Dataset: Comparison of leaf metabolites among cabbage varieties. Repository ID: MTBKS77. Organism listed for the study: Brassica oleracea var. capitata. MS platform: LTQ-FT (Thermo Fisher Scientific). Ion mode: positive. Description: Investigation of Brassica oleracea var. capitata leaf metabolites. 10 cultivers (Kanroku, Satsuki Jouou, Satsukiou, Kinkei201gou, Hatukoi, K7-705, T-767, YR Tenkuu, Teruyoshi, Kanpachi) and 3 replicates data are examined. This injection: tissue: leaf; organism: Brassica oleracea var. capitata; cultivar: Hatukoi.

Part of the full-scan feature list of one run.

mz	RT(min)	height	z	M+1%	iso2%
1114.556	4.22	3.9e4	2	97	-
834.410	4.22	3.6e4	2	85	-
269.948	4.22	2.5e4	-	-	-
657.266	4.22	2.2e4	-	-	-
579.271	4.22	1.9e4	-	-	-
1080.558	4.22	1.8e4	-	-	-
829.392	4.22	1.7e4	-	-	-
810.980	4.22	1.5e4	-	-	-
608.275	4.22	1.3e4	-	-	-
1080.895	4.22	1.2e4	-	-	-
1118.692	4.22	1.2e4	-	-	-
1361.217	4.22	1.1e4	-	-	-
1115.025	4.22	1.0e4	-	-	-
613.276	4.22	9.5e3	-	-	-
378.028	4.22	9.4e3	-	-	-
1233.555	4.22	9.3e3	-	-	-
311.992	4.25	4.0e4	-	-	-
570.325	4.25	2.7e4	-	-	-
1495.813	4.25	1.7e4	-	-	-
818.396	4.25	1.7e4	2	140	-
818.369	4.25	1.6e4	2	54	-
818.867	4.25	1.6e4	-	-	-
1102.618	4.25	1.5e4	-	-	-
1118.651	4.25	1.0e4	1	93	-
378.024	4.25	8.8e3	-	-	-
818.398	4.67	3.3e4	2	72	-
1124.611	4.67	1.8e4	-	-	-
1217.519	4.67	1.7e4	1	97	-
308.999	4.67	1.5e4	-	-	-
1125.654	4.67	1.2e4	-	-	-
380.033	4.69	6.1e4	1	32	-
834.411	4.69	5.9e4	2	88	-
570.326	4.69	4.7e4	2	66	-
309.985	4.69	4.0e4	-	-	-
657.267	4.69	3.7e4	-	-	-
1123.722	4.69	3.5e4	1	44	-
545.945	4.69	3.4e4	-	-	-
579.271	4.69	3.3e4	-	-	-
404.707	4.69	3.1e4	-	-	-
1080.224	4.69	2.8e4	3	195	-
1126.692	4.69	2.5e4	-	-	-
540.957	4.69	2.3e4	-	-	-
1118.692	4.69	2.3e4	-	-	-
308.977	4.69	2.2e4	-	-	-
1123.057	4.69	2.2e4	-	-	-
826.411	4.69	2.1e4	2	81	-
1115.024	4.69	1.9e4	-	-	-
1233.555	4.69	1.8e4	1	40	-
1360.715	4.69	1.8e4	2	105	-
641.290	4.69	1.4e4	-	-	-
829.895	4.69	1.3e4	-	-	-
1336.879	4.69	1.2e4	-	-	-
1115.524	4.69	1.2e4	-	-	-
1114.486	4.69	1.1e4	-	-	-
1125.544	4.69	9.5e3	-	-	-
1123.649	4.72	4.8e4	-	-	-
269.948	4.72	4.0e4	-	-	-
626.346	4.72	3.6e4	-	-	-
309.986	4.72	2.9e4	-	-	-
533.266	4.72	2.1e4	-	-	-
306.981	4.72	2.0e4	-	-	-
821.911	4.72	1.9e4	2	60	-
553.597	4.72	1.9e4	-	-	-
608.267	4.72	1.7e4	-	-	-
1123.533	4.72	1.5e4	-	-	-
843.456	4.72	1.2e4	-	-	-
1280.562	4.72	1.0e4	-	-	-
818.834	4.72	1.0e4	-	-	-
613.276	4.72	1.0e4	-	-	-
311.987	4.74	4.6e4	1	21	-
376.034	4.74	3.4e4	-	-	-
808.409	4.74	2.7e4	1	50	-
310.994	4.74	2.7e4	-	-	-
376.028	4.74	2.5e4	-	-	-
1495.807	4.74	2.4e4	-	-	-
818.368	4.74	2.4e4	2	53	-
265.948	4.74	2.1e4	-	-	-
378.027	4.74	1.9e4	-	-	-
236.179	4.74	1.8e4	-	-	-
818.897	4.74	1.6e4	-	-	-
818.867	4.74	1.5e4	-	-	-
641.260	4.74	1.5e4	-	-	-
540.915	4.74	1.2e4	-	-	-
267.945	4.74	1.1e4	-	-	-
1361.160	4.74	9.6e3	-	-	-
311.999	4.78	2.9e4	-	-	-
1120.732	4.78	2.0e4	-	-	-
307.985	4.78	1.3e4	-	-	-
1118.770	4.78	8.8e3	-	-	-
308.007	4.81	5.0e4	1	30	101
821.408	4.81	2.0e4	-	-	-
1116.556	4.81	1.1e4	-	-	-
235.183	4.86	4.0e4	-	-	-
380.033	4.91	5.9e4	-	-	-
609.230	4.91	2.8e4	-	-	-
812.919	4.91	1.9e4	-	-	-
818.394	4.91	1.4e4	-	-	-
378.041	4.91	1.4e4	-	-	-
1118.653	4.91	1.2e4	-	-	-
1217.476	4.91	1.1e4	-	-	-
